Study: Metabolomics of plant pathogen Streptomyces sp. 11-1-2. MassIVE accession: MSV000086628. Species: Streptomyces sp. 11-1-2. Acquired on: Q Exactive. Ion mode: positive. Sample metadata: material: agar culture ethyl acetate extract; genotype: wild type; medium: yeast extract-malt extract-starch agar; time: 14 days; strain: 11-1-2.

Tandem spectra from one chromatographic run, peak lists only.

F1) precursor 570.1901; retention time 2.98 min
Dominant: 367.1111, 226.0688, 323.1216 | Minor: 225.0848, 148.0370, 512.2112, 543.6348, 408.8386, 133.0583, 109.8493, 288.3611, 350.9728, 371.0251, 468.9003, 75.9112 | Trace: 82.9443

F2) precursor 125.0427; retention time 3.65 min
Dominant: 79.0184, 97.0288

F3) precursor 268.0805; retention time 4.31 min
Dominant: 152.0567 | Minor: 136.0618, 268.0790, 153.0406

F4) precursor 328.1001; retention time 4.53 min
Dominant: 202.0388, 230.0338 | Major: 134.9969, 86.0607, 98.9758, 220.0501, 116.9861, 269.0829 | Minor: 248.0439, 184.0282, 215.0334, 247.9240, 84.9599

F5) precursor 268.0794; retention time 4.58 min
Dominant: 152.0568, 136.0619, 268.0793 | Minor: 166.0476 | Trace: 153.0408

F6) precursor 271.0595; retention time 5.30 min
Dominant: 84.9603, 271.0600 | Major: 102.9707 | Minor: 120.9811, 243.0649, 261.0748, 253.0488, 149.0405, 151.0585, 181.0611 | Trace: 148.0367, 211.0788, 225.0551

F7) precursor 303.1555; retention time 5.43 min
Dominant: 180.0655 | Major: 222.0760, 240.0866, 162.0550 | Minor: 138.0550, 198.0761

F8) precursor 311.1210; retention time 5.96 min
Dominant: 311.1218 | Major: 126.0528 | Minor: 149.0211, 185.0421 | Trace: 208.0587, 83.0112

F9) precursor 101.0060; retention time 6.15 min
Dominant: 73.0113, 101.0060

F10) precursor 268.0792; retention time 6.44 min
Dominant: 268.0786 | Major: 148.0369, 136.0618 | Minor: 125.0211, 240.1033 | Trace: 181.0666, 180.0633, 74.0608

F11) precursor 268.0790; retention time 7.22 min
Dominant: 268.0791 | Major: 148.0369, 136.0618 | Minor: 125.0211 | Trace: 150.0775

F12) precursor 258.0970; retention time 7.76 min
Dominant: 170.0812, 168.0655, 198.0761, 152.0706, 216.0868 | Major: 126.0551, 138.0549, 194.1152 | Minor: 180.0655, 210.0761, 240.0854, 186.0766, 199.0861, 96.0448, 99.0445, 140.0705, 98.0604, 240.1187, 110.0605, 81.0705, 124.0760, 70.0658, 124.0394, 122.0593, 240.0651, 86.0970, 144.0656, 123.1168, 153.0379, 134.0601, 123.0441, 82.0657, 112.0394, 84.0815, 212.0703, 214.0842
